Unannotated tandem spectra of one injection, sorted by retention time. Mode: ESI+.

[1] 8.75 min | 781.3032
mz,intensity
409.2601,69
435.2735,71
493.3213,100
496.3287,61
554.3742,67
583.3907,93
641.4362,87
670.4514,65
779.3440,79
779.5279,93

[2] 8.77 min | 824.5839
mz,intensity
782.0365,59
782.2908,100
782.5398,82
782.7907,81
783.0472,23
783.2933,24
822.0696,19
822.3199,21
822.5654,23
823.0760,13

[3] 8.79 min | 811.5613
mz,intensity
782.2914,18
796.5550,27
796.8085,28
797.0494,36
797.2953,21
807.8024,66
808.0558,55
808.3107,49
808.5625,26
811.5632,100

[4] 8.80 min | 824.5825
mz,intensity
685.4395,12
782.0408,59
782.2907,89
782.5420,100
782.7897,70
783.0398,17
811.5603,13
822.3253,32
822.5683,29
822.8160,19

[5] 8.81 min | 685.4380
mz,intensity
685.4377,100

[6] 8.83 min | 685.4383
mz,intensity
685.4381,100

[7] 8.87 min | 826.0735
mz,intensity
782.0397,19
782.2903,38
782.5430,24
782.7931,20
783.0425,11
811.5634,7
822.3206,8
822.5707,8
822.8184,6
826.0737,100

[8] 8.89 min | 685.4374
mz,intensity
519.2604,1
685.4379,100

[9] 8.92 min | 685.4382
mz,intensity
685.4379,100

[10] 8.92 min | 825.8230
mz,intensity
782.0405,20
782.2893,32
782.5433,33
782.7905,21
783.0461,11
808.0601,5
811.5629,6
822.3217,14
822.5661,8
825.8229,100

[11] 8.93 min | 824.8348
mz,intensity
782.0386,44
782.2916,96
782.5437,100
782.7924,71
783.0444,28
811.3091,18
822.0602,17
822.3176,29
822.5689,37
822.8243,23

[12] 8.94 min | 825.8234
mz,intensity
782.0419,20
782.2915,38
782.5430,26
782.7935,16
783.0414,10
811.3072,6
822.3203,10
822.5698,11
822.8174,6
825.8231,100

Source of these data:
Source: Paenibacillus
Acquired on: impact HD
Run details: time: 96 h; material: bacterial culture extract; medium: Nutrient Broth; treatment: coffee extract
Data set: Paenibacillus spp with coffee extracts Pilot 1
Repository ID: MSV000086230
